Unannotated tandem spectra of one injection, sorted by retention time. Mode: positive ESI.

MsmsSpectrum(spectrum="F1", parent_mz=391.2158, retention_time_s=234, mz=np.array([373.2172,389.1931,231.1191,213.1110,374.2051,129.0920,245.1295,355.2094,227.1301,199.1256,389.1445,137.0975,374.1373,169.0627,247.0370,335.1267,217.1467,184.0676,175.0706,213.0708,283.1467,291.1125]), rel=np.array([1000,408,247,226,197,182,177,171,141,137,135,125,117,112,103,101,99,97,96,94,94,94]))

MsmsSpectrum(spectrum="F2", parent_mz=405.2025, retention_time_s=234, mz=np.array([387.1935,243.1153,217.1146,227.1349,125.0970,249.1043,125.0562,228.1265,403.1945,347.1872,388.1947,385.2313,143.0642,403.1562,364.1795,368.1352,277.0390,370.1745,387.2332,250.1085,386.2240,246.1515]), rel=np.array([1000,696,467,446,384,356,343,332,332,315,304,294,253,253,249,232,225,225,221,218,215,204]))

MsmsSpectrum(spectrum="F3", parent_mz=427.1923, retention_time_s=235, mz=np.array([425.2138,427.1970,249.1496,351.2110,393.2403,233.1561,163.0591,173.0762,131.0885,133.1066,142.0861,85.0649,217.1104,209.0618,338.1633,125.0623,275.2143,297.1704,159.1177,247.0203,209.1547,201.0112]), rel=np.array([1000,746,303,214,157,138,135,119,116,116,114,112,110,108,106,104,104,104,102,102,100,99]))

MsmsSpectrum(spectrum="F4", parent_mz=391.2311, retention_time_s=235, mz=np.array([373.2217,355.2208,374.2224,217.1377,245.1374,213.1135,231.1226,389.2011,189.1072,281.1155,125.0987,203.1345,213.0625,227.1226,355.1808,181.1159,125.0805,189.0825,246.1252,347.1809,138.0582,103.0510]), rel=np.array([1000,363,340,276,254,167,163,156,143,127,126,119,116,114,103,101,97,93,93,93,90,89]))

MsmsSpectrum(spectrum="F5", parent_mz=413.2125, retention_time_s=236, mz=np.array([413.2079,99.0762,395.2883,237.1465,395.1880,411.2013,357.2219,411.2298,411.1510,166.1283,235.1676,397.2258,195.1198,208.1495,159.0791,306.9254,149.0848,365.2315,376.6836,109.0665,177.0478,205.1662]), rel=np.array([1000,108,92,85,78,78,73,72,63,62,59,59,55,55,54,53,52,50,48,47,47,47]))

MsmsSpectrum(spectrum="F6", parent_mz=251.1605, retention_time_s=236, mz=np.array([251.1587,183.1407,129.0185,235.2022,191.0993,235.0979,237.1170,249.2879]), rel=np.array([1000,197,135,120,113,102,87,82]))

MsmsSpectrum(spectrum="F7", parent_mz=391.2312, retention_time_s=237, mz=np.array([373.2186,389.1801,389.1981,373.1764,374.2096,277.1917,260.1065,120.0896,197.0626,306.1457,139.0956,231.0909,231.1221,191.1107,357.1602,167.1038,172.1244,222.9930,279.0835,250.1167,116.0392,124.0500]), rel=np.array([1000,529,471,455,307,284,276,261,261,253,245,245,245,230,230,226,218,218,214,210,202,202]))

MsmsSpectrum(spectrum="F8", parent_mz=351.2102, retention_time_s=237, mz=np.array([351.2141,349.2005,333.1724,304.1521,155.0645,166.0896,180.0605,149.0557,96.0888,333.2099,99.0467,192.0743,335.2364,234.1233,165.1287,291.1675,228.1342,261.1453,345.1010,162.0517,259.2099,235.1579]), rel=np.array([1000,488,106,92,85,80,78,76,75,75,69,69,69,66,60,60,56,55,54,53,53,52]))

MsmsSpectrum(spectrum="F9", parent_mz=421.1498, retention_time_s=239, mz=np.array([421.1447,419.2516,419.2094,321.2122,335.1822,401.2433,282.0985,263.0972,398.2364,323.1964,403.2611,229.0956,247.1462,180.9957,183.1440,262.1277,369.2413,357.1576,138.0673,97.0646,139.0936,293.1033]), rel=np.array([1000,311,289,88,82,78,62,61,61,59,56,55,54,54,54,54,53,52,51,48,48,48]))

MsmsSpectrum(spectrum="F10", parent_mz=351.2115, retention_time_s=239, mz=np.array([351.2136,349.2054,349.1681,99.0389,99.0827,349.0289,191.1450,259.1035,172.1318,300.1357,261.1378,129.1343,293.1642,334.2500,235.0901,250.1523,277.1684,277.2130,163.1114,233.0778,275.1671,288.1986]), rel=np.array([1000,516,202,91,87,81,78,78,75,72,71,70,70,70,67,67,67,67,66,66,63,62]))

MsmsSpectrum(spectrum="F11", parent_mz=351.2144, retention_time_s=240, mz=np.array([349.2002,183.1103,315.2098,333.2113,136.1113,295.2314,227.1173,295.0927,249.1390,257.1189,189.1322,191.0765,134.1056,209.1199,349.2771,99.0451,245.0710,163.1085,235.0755,293.1685,319.9319,125.0891]), rel=np.array([1000,189,175,153,151,151,149,145,136,136,132,125,121,112,105,101,101,94,94,92,92,90]))

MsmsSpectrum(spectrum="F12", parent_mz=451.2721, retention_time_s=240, mz=np.array([451.2667,449.2467,449.1849,431.2653,335.1861,393.2348,431.2272,262.1118,237.0928,242.1514,158.0392,241.1355,238.0760,240.1468,333.2009,377.2119,432.2524,432.2157,165.0876,274.0464,105.0281,150.0645]), rel=np.array([1000,392,169,133,132,129,120,90,78,77,76,69,66,66,64,63,60,59,58,58,57,57]))

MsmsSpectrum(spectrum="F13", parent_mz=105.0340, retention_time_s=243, mz=np.array([105.0339,104.9933]), rel=np.array([1000,158]))

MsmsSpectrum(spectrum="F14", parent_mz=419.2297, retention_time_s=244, mz=np.array([245.1386,401.2164,227.1289,189.1125,231.1232,383.1964,232.1201,401.1553,261.1080,213.1115,125.0975,417.2311,227.0894,402.2238,139.0766,291.1924,383.2537,417.1985,111.0779,266.1036,246.1352,242.1106]), rel=np.array([1000,777,599,537,444,385,351,330,328,283,251,233,226,198,167,162,137,134,128,128,125,123]))

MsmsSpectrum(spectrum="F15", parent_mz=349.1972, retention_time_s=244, mz=np.array([349.1937,193.1170,347.1410,239.1289,143.1246,183.0754,187.1040,295.1104,161.0585,295.1544,247.1341,153.0230,347.0587,121.0522,151.0765,159.0825,289.1687,107.0437,332.2170,333.1907,173.1187,347.1878]), rel=np.array([1000,116,94,88,87,87,81,76,73,72,70,68,64,62,62,62,60,59,59,59,57,57]))

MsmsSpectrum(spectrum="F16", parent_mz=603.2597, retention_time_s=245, mz=np.array([365.1350,261.1086,366.1379]), rel=np.array([1000,356,119]))

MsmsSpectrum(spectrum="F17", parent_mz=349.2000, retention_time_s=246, mz=np.array([349.1988,347.1428,319.1107,333.1961,209.0372,105.0276,285.1093,263.0750,200.1231,287.0844,111.0791,163.0640,245.0469,263.0118,271.1285,293.1959,176.1101,173.1172,233.1368,213.0474,264.0645,177.0457]), rel=np.array([1000,362,148,110,107,98,88,79,78,75,70,69,69,69,67,67,64,60,60,58,58,57]))

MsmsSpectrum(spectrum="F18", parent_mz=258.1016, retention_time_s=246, mz=np.array([215.0217,164.0756,163.0742,197.0094,229.0522,240.1294,239.1226,240.1084,164.0545,139.0555,112.9856,216.0195,123.0851,153.1248,117.0940,167.1043,239.0983,189.0352,201.0085,160.9729,96.9283,209.0719]), rel=np.array([1000,708,553,351,306,291,264,246,240,228,219,216,213,207,198,198,180,174,159,156,150,147]))

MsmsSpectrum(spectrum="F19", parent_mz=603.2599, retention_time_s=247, mz=np.array([365.1349,261.1062,366.1392,262.1159,261.0696,365.1939]), rel=np.array([1000,473,224,86,40,40]))

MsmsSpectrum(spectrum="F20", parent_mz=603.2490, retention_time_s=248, mz=np.array([365.1336,261.1069,366.1349,262.1086,367.1443,366.0954,243.0801,338.1136,261.0280,137.0635]), rel=np.array([1000,521,104,85,77,70,46,45,43,41]))

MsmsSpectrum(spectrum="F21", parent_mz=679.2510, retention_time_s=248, mz=np.array([365.1345,337.1039,353.2287,366.1381,387.2094,338.1053,295.2255,349.1912,351.2177,339.1156,363.1696,369.1972,351.1906]), rel=np.array([1000,525,470,169,105,84,81,76,62,53,46,46,44]))

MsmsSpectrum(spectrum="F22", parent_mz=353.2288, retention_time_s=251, mz=np.array([353.2296,351.2134,351.1973,289.1684,296.1820,280.2372,183.1042,277.2129,316.2265,171.1211,351.1287,334.3025,109.0608,337.1634,216.0669,105.0734,169.0712,291.2035,337.2321,111.0786,271.1307,109.1096]), rel=np.array([1000,103,94,27,26,24,22,22,22,21,21,20,18,18,18,17,17,16,16,16,16,15]))

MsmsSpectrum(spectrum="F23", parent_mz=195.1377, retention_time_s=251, mz=np.array([195.1341,109.0959,177.1262,178.1342,105.0351,135.0877,167.1402,179.0365,95.0774,151.1444,161.1275,136.1151,113.0593]), rel=np.array([1000,331,331,326,297,212,191,191,161,161,153,148,55]))

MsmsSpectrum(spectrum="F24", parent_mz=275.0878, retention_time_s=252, mz=np.array([275.0865,186.0942,232.1413,101.0624,169.0902,215.1037,236.0963,241.0779,241.9908,170.0954,273.2324,157.0854]), rel=np.array([1000,100,65,59,58,52,46,46,46,45,25,22]))

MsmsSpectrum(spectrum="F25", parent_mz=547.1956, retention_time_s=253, mz=np.array([337.1022,338.1034,233.0801,419.1336,247.9370,261.1142,339.1005,303.1613,227.1572,181.1264,155.0653,179.0605,268.1043,184.0546,295.2249]), rel=np.array([1000,296,96,66,65,60,50,50,48,45,43,43,41,41,40]))

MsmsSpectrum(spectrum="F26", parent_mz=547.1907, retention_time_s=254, mz=np.array([337.1016,233.0709,338.1089,339.1423,227.1300,277.1711,265.1252,545.2188,211.1754,377.2025]), rel=np.array([1000,225,180,59,53,52,50,48,46,42]))

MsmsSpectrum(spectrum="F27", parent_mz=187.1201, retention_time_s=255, mz=np.array([187.1190,169.1225,134.1015,95.0825,125.0907]), rel=np.array([1000,238,126,119,90]))

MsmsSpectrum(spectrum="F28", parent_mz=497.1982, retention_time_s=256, mz=np.array([261.1076,259.0915,260.0936,437.1813,495.2558,495.2112,337.1208,263.0642,298.1978,286.0771,95.0764,233.0769,193.1075,281.0343,261.0648,277.0306,477.2539,180.1068,481.3327,471.1928,126.0531,445.2969]), rel=np.array([1000,990,620,418,415,294,278,259,256,249,243,243,224,220,211,211,211,201,201,195,192,188]))

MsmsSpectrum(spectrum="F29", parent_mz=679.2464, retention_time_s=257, mz=np.array([365.1364,337.1041,366.1410,338.1080]), rel=np.array([1000,482,222,120]))

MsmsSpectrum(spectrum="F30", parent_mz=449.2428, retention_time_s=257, mz=np.array([415.2156,245.1391,259.1151,447.2256,227.0966,447.2741,415.1828,227.1188,245.1028,209.1157,275.1255,398.2291,433.2556,193.0818,213.1181,305.0369,274.1974,389.1791,189.0495,394.3065,447.1651,246.1410]), rel=np.array([1000,942,556,483,475,471,448,437,413,386,332,332,332,309,305,270,243,243,239,239,236,228]))

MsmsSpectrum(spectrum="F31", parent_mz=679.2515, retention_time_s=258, mz=np.array([365.1343,337.1021,366.1369,338.1000]), rel=np.array([1000,520,188,88]))

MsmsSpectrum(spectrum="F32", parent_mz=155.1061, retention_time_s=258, mz=np.array([109.1043,155.1096,93.0719,83.0467,93.0529,119.0785,127.0733,137.0942,113.0593,112.9841,137.0655]), rel=np.array([1000,688,225,218,215,204,185,164,58,55,47]))

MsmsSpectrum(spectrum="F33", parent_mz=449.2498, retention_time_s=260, mz=np.array([415.2390,227.1293,449.2476,447.2145,245.1383,433.2472,171.0967,416.2188,189.1168,301.0922,113.0989,433.1978,251.0560,165.0882,333.1732,398.2275,173.1305,179.1031,259.1448,245.0910,227.0724,246.1416]), rel=np.array([1000,769,748,606,593,252,231,201,188,188,172,172,167,160,158,158,146,144,144,135,133,133]))

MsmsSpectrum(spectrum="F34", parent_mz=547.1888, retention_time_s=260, mz=np.array([337.1029,338.1046,233.0736,545.2440,234.0741,337.1667,233.0311]), rel=np.array([1000,365,217,82,52,42,40]))

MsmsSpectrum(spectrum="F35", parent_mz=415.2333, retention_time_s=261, mz=np.array([415.2330,189.1126,227.1276,398.2234,125.0928,190.1218,97.1053,413.1860,224.0791,143.0975,232.1167,397.2031,102.0939,413.2623,227.0710,413.3079,135.0728,93.0632,257.1462,295.1551,163.0424,171.0801]), rel=np.array([1000,394,243,162,161,111,96,72,71,69,69,69,67,66,63,63,62,61,60,59,56,56]))

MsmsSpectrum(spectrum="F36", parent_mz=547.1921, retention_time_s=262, mz=np.array([337.1014,338.1083,233.0739,545.2764,233.0549,337.1667,544.3271]), rel=np.array([1000,262,149,86,77,44,41]))

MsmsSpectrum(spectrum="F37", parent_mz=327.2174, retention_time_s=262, mz=np.array([293.2093,125.0961,311.2160,211.1382,189.1134,149.0652,325.2001,185.1178,210.1096,275.2023,141.0840,209.1343,155.0655,245.1924,83.0507,173.1156,309.1705,113.0973,135.0792,149.0433,165.1349,211.2117]), rel=np.array([1000,733,565,443,439,427,424,408,347,313,286,286,275,275,271,267,267,263,263,263,260,252]))

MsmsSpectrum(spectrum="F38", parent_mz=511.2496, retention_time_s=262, mz=np.array([511.2485,509.2457,509.3084,337.1125,251.1313,172.1136,253.0804,335.1978,267.1240,181.0636,393.2212,225.1129,255.0665,468.1673,508.2601,181.0363,282.1382,304.2339,317.0363,127.0794,236.1549,183.0585]), rel=np.array([1000,367,316,201,160,154,143,143,141,135,131,127,127,127,127,123,123,119,117,115,115,113]))

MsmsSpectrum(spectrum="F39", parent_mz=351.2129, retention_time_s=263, mz=np.array([351.2093,349.1969,349.2370,333.1019,349.1564,237.1680,273.1728,136.0785,159.1102,322.2169,293.1718,348.1726,222.0919,282.1540,334.3141,183.1351,165.0570,331.1275,213.0308,134.0547,141.0901,158.0910]), rel=np.array([1000,124,44,40,40,35,34,32,30,30,29,28,27,27,25,24,24,23,23,22,22,22]))

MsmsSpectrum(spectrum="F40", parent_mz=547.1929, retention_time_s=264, mz=np.array([337.1023,338.1108,233.0808,365.1320,307.1346,227.1288,279.2294,545.2998,545.3212,101.0593,193.0814,335.0423,336.9820,211.1408,545.2419]), rel=np.array([1000,298,209,66,59,57,50,49,48,47,45,45,41,41,41]))

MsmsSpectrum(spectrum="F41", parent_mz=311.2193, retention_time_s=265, mz=np.array([293.2053,309.1689,293.2301,293.1684,275.1922,265.2069,217.1653,295.1879,249.1884,147.1118,215.0235,249.2184,173.1161,97.0606,309.1031,155.0352,108.0517,127.1099,147.0840,251.2077,91.0586,179.1060]), rel=np.array([1000,500,423,406,378,325,321,305,297,284,268,268,260,252,252,244,219,211,211,199,195,191]))

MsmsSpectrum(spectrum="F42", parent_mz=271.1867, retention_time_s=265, mz=np.array([271.1845,235.2071,113.0917,251.1960,253.2128,149.0664,211.1663,141.0897,253.0607,235.0830,218.1892,154.0950,211.1285,197.1286,252.1761,247.0681,147.0801,232.0929,254.2004]), rel=np.array([1000,114,91,91,89,87,86,78,75,72,71,69,69,64,62,61,60,53,44]))

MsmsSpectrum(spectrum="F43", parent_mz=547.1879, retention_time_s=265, mz=np.array([337.1022,338.1030,233.0792,545.2781]), rel=np.array([1000,286,152,68]))

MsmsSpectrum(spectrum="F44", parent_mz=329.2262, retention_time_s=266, mz=np.array([293.2077,311.2224,211.1268,311.1775,294.2133,275.2029,295.2199,212.1348,157.1280,183.0970,163.1073,219.1951,315.0976,171.0982,193.1332,312.2254,166.1198,204.1846,155.1430,157.0992,211.0876,155.1219]), rel=np.array([1000,655,487,277,269,265,257,246,242,236,214,210,178,174,160,158,150,147,143,143,143,137]))

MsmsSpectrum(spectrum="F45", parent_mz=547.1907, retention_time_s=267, mz=np.array([337.1035,233.0778,338.1043,407.1798,351.2010]), rel=np.array([1000,200,148,46,42]))

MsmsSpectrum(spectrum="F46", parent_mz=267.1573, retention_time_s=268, mz=np.array([267.1546,239.0587,215.0190,248.2642,159.0801,99.0741,239.1563,249.1837,243.0551,249.0480,249.0933,227.0470]), rel=np.array([1000,166,160,160,151,130,109,109,104,92,77,56]))

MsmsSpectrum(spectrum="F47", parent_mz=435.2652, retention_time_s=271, mz=np.array([435.2680,433.2314,289.1743,245.1398,335.1404,433.1783,398.2042,371.0407,433.1470,417.2813,417.2164,269.1592,277.0842,420.2622,234.0718,249.1466,385.1938,171.1004,233.1184,227.1412,227.1697,333.1951]), rel=np.array([1000,281,102,81,73,68,65,64,63,62,61,58,58,58,57,57,57,56,56,55,54,54]))

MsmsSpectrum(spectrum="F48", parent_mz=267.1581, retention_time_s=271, mz=np.array([99.0822,235.0948,125.0550,163.0844,249.2169,203.0993,227.0344,251.1572,177.0782,203.0767,197.1024,249.1805,149.0914]), rel=np.array([1000,1000,964,928,855,837,837,800,764,709,673,655,400]))

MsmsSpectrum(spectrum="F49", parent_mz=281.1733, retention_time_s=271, mz=np.array([281.1756,247.2351,163.1475,253.1447,263.1662,247.0068,177.1686,179.1323,197.1315,265.1492,175.0759,199.1647,151.9916,279.2262,109.1040,193.1500,223.1922,279.1052,149.1193,169.0868,261.1806,193.0244]), rel=np.array([1000,211,203,189,178,159,156,148,145,145,140,137,131,129,126,121,121,110,107,107,107,96]))

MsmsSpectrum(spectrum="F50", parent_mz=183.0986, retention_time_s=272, mz=np.array([183.1015,156.1358,141.9619,159.9742,177.9729,81.0535,81.0754,157.1168]), rel=np.array([1000,170,125,108,99,88,88,77]))

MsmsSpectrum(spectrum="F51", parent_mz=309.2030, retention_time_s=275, mz=np.array([309.2007,291.1938,275.2044,193.1138,307.2038,97.0668,154.0969,181.0908,209.1130,263.1832,179.1013,293.2137,289.1922,173.0607,175.1138,167.0845,247.1592,123.0456,151.1024,119.0864,175.1023,292.2340]), rel=np.array([1000,494,386,166,146,135,135,135,135,135,133,133,130,128,128,125,123,120,118,115,115,110]))

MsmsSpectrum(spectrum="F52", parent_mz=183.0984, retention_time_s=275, mz=np.array([183.0959,97.9680,165.0900,156.1318]), rel=np.array([1000,228,216,163]))

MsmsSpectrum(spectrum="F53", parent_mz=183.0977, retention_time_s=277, mz=np.array([141.9655,106.9418,85.0979,148.9767,180.0196,161.1018]), rel=np.array([1000,948,897,845,414,207]))

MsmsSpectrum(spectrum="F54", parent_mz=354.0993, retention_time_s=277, mz=np.array([354.1039,183.1041,145.0750,170.1287,265.2242,336.2269,191.1029,291.2116,193.0249,195.0684,301.1678,271.0972,293.1137,205.1124,339.2212,352.1880,335.2096,254.1068,308.1835,335.1766,337.2133,295.1535]), rel=np.array([1000,461,431,341,341,341,335,323,311,311,311,300,300,287,287,287,264,258,252,252,240,234]))

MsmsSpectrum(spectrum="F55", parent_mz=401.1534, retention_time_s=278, mz=np.array([401.1553,399.3033,399.2443,163.0755,195.1384,121.1019,264.0788,381.2121,189.0947,137.1364,230.1574,125.0999,305.0844,367.2325,193.1218,315.1409,191.0667,299.1967,383.2546,290.0844,345.2148,383.2772]), rel=np.array([1000,589,342,224,141,120,116,112,110,104,104,96,96,90,88,88,86,86,84,83,83,83]))

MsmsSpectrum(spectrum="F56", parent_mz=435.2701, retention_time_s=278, mz=np.array([435.2702,433.2654,433.2279,399.2029,211.0962,107.0871,379.2479,233.0720,280.1552,123.0745,231.1281,433.1402,203.1355,263.1192,177.0975,189.1102,213.1244,333.2047,293.1189,317.1724,311.0566,341.1977]), rel=np.array([1000,412,314,108,106,102,81,77,75,73,71,70,67,67,64,59,59,59,58,57,56,56]))

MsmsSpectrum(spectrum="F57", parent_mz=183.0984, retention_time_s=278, mz=np.array([183.1022,159.9717,147.0565,109.0152,167.1094,134.0040,165.0982,165.1391,166.0954,141.0944,177.9885,164.8385,165.0691]), rel=np.array([1000,408,185,179,177,168,147,133,130,106,103,95,90]))

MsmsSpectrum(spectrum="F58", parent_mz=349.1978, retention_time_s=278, mz=np.array([349.1931,347.2063,172.1480,261.9887,211.1301,293.2061,269.1877,347.1828,202.0666,160.0476,205.1679,234.1416,183.0888,167.0965,333.1329,333.1708,149.0496,289.1683,333.2086,95.1270,331.2672,312.1990]), rel=np.array([1000,153,141,139,136,122,120,120,118,112,112,112,100,92,88,88,86,67,53,37,33,29]))

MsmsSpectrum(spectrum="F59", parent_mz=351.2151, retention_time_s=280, mz=np.array([349.1954,351.2128,349.2606,185.0286,105.0290,93.0653,159.1164,267.0895,333.1921,117.0708,139.0735,227.0488,291.1450,349.1282,99.0400,291.1960,222.1906,216.1345,322.2048,335.0514,167.1162,262.0397]), rel=np.array([1000,683,183,171,164,158,158,155,146,144,137,137,132,130,126,121,119,112,107,107,105,103]))

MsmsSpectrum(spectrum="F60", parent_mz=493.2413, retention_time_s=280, mz=np.array([493.2455,491.2547,109.0671,477.2774,239.1300,198.0112,149.0993,249.1086,264.1290,393.2482,148.0481,102.0597,182.0949,173.0638,193.1185,357.0969,98.0990,211.1274,289.1286,211.1046,319.2110,351.1342]), rel=np.array([1000,264,125,123,108,104,102,101,98,98,95,91,88,85,84,84,79,79,78,77,77,77]))

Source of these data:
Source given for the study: environmental samples
Mass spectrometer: maXis
Sample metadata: setting: semi-arid steppe facility; treatment: cadaver decomposition; material: soil swab near human cadaver; method: reverse phase C18, positive ESI, maXis II
Title: Postmortem interval prediction using metabolomics - Soil samples during body decomposition
